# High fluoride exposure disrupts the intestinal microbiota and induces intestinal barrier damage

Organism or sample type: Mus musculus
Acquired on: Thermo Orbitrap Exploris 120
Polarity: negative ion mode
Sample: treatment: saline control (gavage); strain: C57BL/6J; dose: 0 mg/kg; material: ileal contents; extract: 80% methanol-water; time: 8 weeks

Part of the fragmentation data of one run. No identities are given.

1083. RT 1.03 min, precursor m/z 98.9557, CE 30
98.9559 100
55.0188 3
72.9933 1

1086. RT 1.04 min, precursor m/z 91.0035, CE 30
44.9981 100

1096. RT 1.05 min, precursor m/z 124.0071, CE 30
124.0070 100
79.9572 7

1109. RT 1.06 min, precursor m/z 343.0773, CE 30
115.0035 100
71.0138 20

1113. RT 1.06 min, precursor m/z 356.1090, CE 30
128.0351 100

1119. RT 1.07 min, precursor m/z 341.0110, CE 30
112.9371 100
96.9599 53
112.9857 35
341.0127 13
114.0560 11
259.0393 10
225.0872 8
68.9956 7
279.0917 6
105.9973 5
79.9578 5
148.0784 5
53.8981 5
261.0541 5

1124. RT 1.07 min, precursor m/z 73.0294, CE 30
73.0293 100
44.9983 1

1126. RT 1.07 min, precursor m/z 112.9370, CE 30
112.9370 100
44.9981 3
68.9956 2
79.9572 1
85.0294 1

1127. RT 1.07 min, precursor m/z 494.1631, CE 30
266.0888 100
150.0419 10

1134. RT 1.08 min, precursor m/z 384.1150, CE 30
117.0191 100
73.0294 9

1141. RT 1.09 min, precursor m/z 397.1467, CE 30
130.0507 100
266.0889 59
88.0403 19
150.0419 7

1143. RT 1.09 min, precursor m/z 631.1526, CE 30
96.9600 100

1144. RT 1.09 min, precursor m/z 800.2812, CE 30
266.0889 100
150.0418 3

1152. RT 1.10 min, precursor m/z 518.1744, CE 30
266.0889 100
251.0781 98
150.0419 9
135.0311 5

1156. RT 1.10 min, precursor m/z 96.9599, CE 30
96.9599 100

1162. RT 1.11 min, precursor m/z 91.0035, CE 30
44.9981 100

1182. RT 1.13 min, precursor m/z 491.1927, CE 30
231.0194 100
316.1084 83
187.0296 20
433.2626 10
314.0924 7
185.0136 6
270.1034 6
288.1203 3

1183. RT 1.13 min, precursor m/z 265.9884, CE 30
150.0418 100
219.9830 20
176.0576 11
230.1138 4

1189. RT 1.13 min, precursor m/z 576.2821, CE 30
316.1086 100
314.0919 4
299.0819 3

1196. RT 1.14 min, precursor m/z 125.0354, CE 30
125.0353 100
41.9985 32

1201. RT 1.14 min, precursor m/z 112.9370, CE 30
112.9370 100
44.9981 4
79.9573 1
85.0292 1
68.9956 1

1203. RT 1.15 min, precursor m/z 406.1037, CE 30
231.0194 100
187.0301 20
237.0918 13
145.9307 10
238.0947 9
185.0144 9
373.9844 8
294.0276 5
96.9600 4

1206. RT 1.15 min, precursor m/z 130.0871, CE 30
130.0870 100
88.0402 23

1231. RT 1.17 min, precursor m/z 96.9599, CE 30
96.9599 100
96.9855 1

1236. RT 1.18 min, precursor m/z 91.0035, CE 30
44.9981 100

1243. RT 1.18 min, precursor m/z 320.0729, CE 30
61.9883 100

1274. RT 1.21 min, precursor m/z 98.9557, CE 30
98.9559 100
55.0190 4
72.9929 2
71.0140 1
57.0892 1

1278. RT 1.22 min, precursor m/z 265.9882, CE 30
150.0419 100
219.9830 45
176.0577 12
237.9938 8
151.0262 3

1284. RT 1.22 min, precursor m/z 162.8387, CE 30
162.8388 100
91.0554 4
119.0502 3
59.0137 2
73.0293 2
97.9013 1
96.0031 1
120.9688 1

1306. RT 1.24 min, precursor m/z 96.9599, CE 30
96.9599 100

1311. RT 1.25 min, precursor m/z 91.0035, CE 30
44.9981 100

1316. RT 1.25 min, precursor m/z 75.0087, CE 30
75.0086 100
72.9930 1

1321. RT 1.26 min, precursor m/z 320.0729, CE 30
61.9882 100

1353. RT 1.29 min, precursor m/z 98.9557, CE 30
98.9559 100
55.0189 5
72.9931 2
71.0140 1

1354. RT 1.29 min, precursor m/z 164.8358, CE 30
164.8359 100
96.9601 12
147.0446 11
80.9651 10
79.9574 6
133.9864 3
121.0292 2
116.0152 2
99.0284 2

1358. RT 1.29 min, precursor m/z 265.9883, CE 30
150.0418 100
219.9829 55
176.0573 11
237.9935 10
134.8944 3

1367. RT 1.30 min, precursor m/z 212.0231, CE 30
80.9650 100
212.0257 75
168.8719 40
152.0150 33
148.0437 17
104.9099 12
165.0232 11
136.9914 8
209.1019 8
110.0436 7
132.0487 6
157.0325 6
79.9575 6
139.0762 6

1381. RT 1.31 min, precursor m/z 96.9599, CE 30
96.9599 100
78.9589 1

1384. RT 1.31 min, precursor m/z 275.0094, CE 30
186.0220 100
145.9307 48
230.0119 45
248.0225 42
101.9408 42
204.0327 8
244.1284 6
128.0352 4
80.9650 4

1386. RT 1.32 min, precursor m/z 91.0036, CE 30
44.9981 100

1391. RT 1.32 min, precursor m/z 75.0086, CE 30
75.0086 100
72.9930 2

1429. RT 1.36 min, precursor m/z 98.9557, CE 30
98.9559 100
55.0188 5
71.0138 2
72.9930 2

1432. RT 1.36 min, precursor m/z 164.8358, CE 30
164.8359 100
147.0450 9
96.9599 8
80.9652 7
79.9572 5
72.9931 2

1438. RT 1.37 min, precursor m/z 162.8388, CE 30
162.8387 100
119.0502 1
91.0548 1
59.0137 1

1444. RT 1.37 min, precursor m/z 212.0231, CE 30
80.9651 100
212.0253 64
168.8718 44
152.0150 27
165.0228 20
148.0434 11
104.9101 10
93.0546 7
158.9416 6
134.1581 6
202.8776 6
50.9959 5

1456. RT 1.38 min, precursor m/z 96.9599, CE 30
96.9599 100
78.9589 1

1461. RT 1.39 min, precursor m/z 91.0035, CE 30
44.9981 100

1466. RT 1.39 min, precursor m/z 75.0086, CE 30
75.0086 100
72.9930 1

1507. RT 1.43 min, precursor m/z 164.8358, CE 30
164.8359 100
147.0452 7
96.9597 7
80.9650 5
79.9573 3
63.9323 2
133.9862 2
45.9355 1

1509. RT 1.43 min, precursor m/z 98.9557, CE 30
98.9559 100
55.0191 8
71.0139 2
72.9930 2
56.9324 1

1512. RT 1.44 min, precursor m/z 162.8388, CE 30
162.8388 100
91.0551 1
59.0135 1
119.0505 1

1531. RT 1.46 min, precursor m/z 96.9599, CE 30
96.9599 100
78.9589 1

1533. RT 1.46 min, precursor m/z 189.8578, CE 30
143.8650 100
102.9487 14
189.8579 13
61.9882 9
161.8755 9
146.9388 5

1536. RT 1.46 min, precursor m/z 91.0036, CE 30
44.9981 100

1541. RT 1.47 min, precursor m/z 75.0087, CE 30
75.0086 100
72.9929 1

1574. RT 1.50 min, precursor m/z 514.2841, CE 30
514.2834 100
57.1434 3
211.7415 2
429.8665 2

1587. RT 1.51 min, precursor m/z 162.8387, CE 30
162.8388 100
119.0495 1
91.0551 1
59.0136 1

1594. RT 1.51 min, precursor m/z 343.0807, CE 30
96.9600 100
297.0378 13
196.8851 11
152.8953 9
254.0351 4
254.8392 4
68.9621 4

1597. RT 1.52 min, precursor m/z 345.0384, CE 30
299.0327 100
253.0835 11
255.0402 4
183.9706 3
298.9887 3
98.9558 3
198.9355 3

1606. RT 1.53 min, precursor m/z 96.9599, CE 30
96.9599 100
78.9590 1

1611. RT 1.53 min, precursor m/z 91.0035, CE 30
44.9981 100

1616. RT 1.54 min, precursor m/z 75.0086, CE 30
75.0086 100
72.9930 1

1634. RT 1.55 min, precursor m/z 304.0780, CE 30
61.9883 100
